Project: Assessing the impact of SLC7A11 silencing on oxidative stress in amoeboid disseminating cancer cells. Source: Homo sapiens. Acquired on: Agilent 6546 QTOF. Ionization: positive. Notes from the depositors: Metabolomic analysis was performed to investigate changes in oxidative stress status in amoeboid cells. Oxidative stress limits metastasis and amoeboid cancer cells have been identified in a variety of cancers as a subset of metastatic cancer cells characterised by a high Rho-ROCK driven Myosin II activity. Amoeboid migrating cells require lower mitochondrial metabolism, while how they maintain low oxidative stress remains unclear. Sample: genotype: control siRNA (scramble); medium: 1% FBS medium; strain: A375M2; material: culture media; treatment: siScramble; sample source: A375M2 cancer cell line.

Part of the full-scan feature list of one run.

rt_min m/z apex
9.13 363.977 1.2e4
9.13 202.923 1.2e4
9.13 617.142 1.1e4
9.13 682.034 1.0e4
9.13 501.030 1.0e4
9.13 702.169 9.9e3
9.13 112.006 9.7e3
9.13 112.977 8.6e3
9.13 363.989 8.5e3
9.13 204.001 8.4e3
9.13 577.898 8.3e3
9.13 683.144 8.2e3
9.13 346.137 7.8e3
9.13 407.954 7.6e3
9.13 714.937 7.1e3
9.14 127.064 1.2e4
9.14 143.995 1.2e4
9.14 100.027 1.2e4
9.14 472.165 7.5e3
9.14 396.894 6.8e3
9.14 634.096 6.8e3
9.16 357.073 2.0e4
9.16 358.076 9.2e3
9.16 686.070 7.8e3
9.18 472.153 2.6e4
9.18 390.156 1.7e4
9.18 664.092 1.4e4
9.18 363.159 1.2e4
9.18 631.186 8.9e3
9.18 670.037 6.8e3
9.19 615.193 1.5e4
9.19 718.976 7.3e3
9.21 120.043 4.7e4
9.21 351.090 3.2e4
9.21 279.131 2.5e4
9.21 106.064 2.1e4
9.21 146.059 2.0e4
9.21 827.154 2.0e4
9.21 121.064 2.0e4
9.21 108.055 1.9e4
9.21 345.073 1.8e4
9.21 635.223 1.7e4
9.21 162.090 1.6e4
9.21 696.997 1.6e4
9.21 505.058 1.5e4
9.21 794.248 1.3e4
9.21 507.047 1.0e4
9.21 133.051 9.0e3
9.21 117.056 8.7e3
9.21 145.066 7.9e3
9.21 193.093 7.6e3
9.21 174.021 7.1e3
9.21 289.116 6.9e3
9.21 375.100 6.5e3
9.21 711.369 6.3e3
9.21 1041.059 6.1e3
9.23 593.211 3.9e4
9.23 105.044 2.7e4
9.23 103.053 2.2e4
9.23 118.064 1.8e4
9.23 651.191 1.6e4
9.23 118.040 1.1e4
9.23 137.058 1.1e4
9.23 543.016 1.0e4
9.23 849.129 1.0e4
9.23 143.080 9.6e3
9.23 957.310 8.2e3
9.23 233.126 7.5e3
9.23 208.095 7.4e3
9.23 391.078 7.2e3
9.23 558.981 7.1e3
9.24 243.168 2.4e4
9.24 289.173 1.8e4
9.24 471.350 8.5e3
9.26 408.166 4.6e4
9.26 338.077 1.1e4
9.26 891.703 8.4e3
9.26 422.137 8.4e3
9.26 891.451 6.2e3
9.28 438.094 1.3e4
9.28 168.049 1.1e4
9.29 379.954 3.7e4
9.29 347.049 1.9e4
9.29 222.113 1.8e4
9.29 281.078 1.8e4
9.29 353.067 1.6e4
9.29 390.129 1.6e4
9.29 331.072 1.5e4
9.29 223.109 1.4e4
9.29 538.977 1.1e4
9.29 330.063 9.6e3
9.29 506.072 8.4e3
9.29 490.095 7.2e3
9.29 544.993 7.1e3
9.29 130.064 7.1e3
9.29 512.088 6.9e3
9.31 779.939 3.4e4
9.31 520.296 1.1e4
9.31 401.937 1.1e4
9.31 665.172 9.3e3
9.31 261.088 6.8e3
9.33 644.194 2.3e4
9.33 659.158 1.4e4
9.33 559.170 8.0e3
9.33 372.173 7.7e3
9.33 660.345 6.7e3
9.33 925.232 6.4e3
9.34 114.090 2.1e4
9.34 117.930 8.4e3
9.34 102.090 8.1e3
9.34 740.589 7.5e3
9.34 740.389 7.4e3
9.34 857.096 6.6e3
9.34 740.192 6.6e3
9.36 316.209 2.7e4
9.36 330.082 2.2e4
9.36 102.925 2.1e4
9.36 434.123 1.4e4
9.36 501.312 1.1e4
9.36 180.928 1.1e4
9.36 298.868 9.4e3
9.36 645.190 9.2e3
9.36 181.064 8.7e3
9.36 246.932 8.5e3
9.36 497.188 8.1e3
9.36 347.128 7.7e3
9.38 158.959 4.7e4
9.38 116.940 2.0e4
9.38 620.209 1.5e4
9.38 835.119 1.3e4
9.38 256.113 1.1e4
9.38 218.938 9.6e3
9.38 367.122 8.3e3
9.38 196.915 7.9e3
9.38 200.927 6.9e3
9.39 187.095 4.5e4
9.39 690.227 3.9e4
9.39 243.085 2.6e4
9.39 351.089 2.1e4
9.39 521.035 1.8e4
9.39 406.168 1.7e4
9.39 345.075 1.3e4
9.39 407.262 1.0e4
9.39 712.207 9.7e3
9.39 425.211 8.5e3
9.41 501.174 3.3e4
9.41 523.154 2.8e4
9.41 322.134 2.3e4
9.41 506.291 2.1e4
9.41 369.110 1.9e4
9.41 675.414 1.1e4
9.41 454.125 1.0e4
9.41 407.184 9.9e3
9.41 355.170 9.1e3
9.41 781.106 7.7e3
9.41 813.040 7.2e3
9.43 120.043 3.6e4
9.43 635.227 3.0e4
9.43 311.155 1.9e4
9.43 605.149 1.6e4
9.43 341.111 1.5e4
9.43 615.193 1.5e4
9.43 146.059 1.4e4
9.43 905.249 1.4e4
9.43 279.131 1.3e4
9.43 759.121 1.2e4
9.43 951.055 1.2e4
9.43 857.937 1.0e4
9.43 118.040 9.6e3
9.43 484.308 9.2e3
9.43 959.300 8.8e3
9.43 326.114 8.2e3
9.43 1336.292 7.9e3
9.43 292.080 7.0e3
9.43 301.069 6.7e3
9.43 300.152 6.5e3
9.44 119.048 4.3e4
9.44 147.043 2.6e4
9.44 243.168 2.3e4
9.44 289.173 2.0e4
9.44 105.044 1.8e4
9.44 108.055 1.7e4
9.44 106.064 1.6e4
9.44 118.064 1.6e4
9.44 121.063 1.2e4
9.44 162.090 1.1e4
9.44 857.692 9.2e3
9.44 133.051 8.1e3
9.44 326.115 8.1e3
9.44 1181.387 7.4e3
9.44 1025.529 7.3e3
9.44 233.126 6.8e3
9.44 116.048 6.4e3
9.44 997.320 6.1e3
9.46 372.119 4.0e4
9.46 251.100 3.3e4
9.46 1297.324 1.1e4
9.46 130.158 6.1e3
9.48 696.532 4.0e4
9.48 957.270 8.4e3
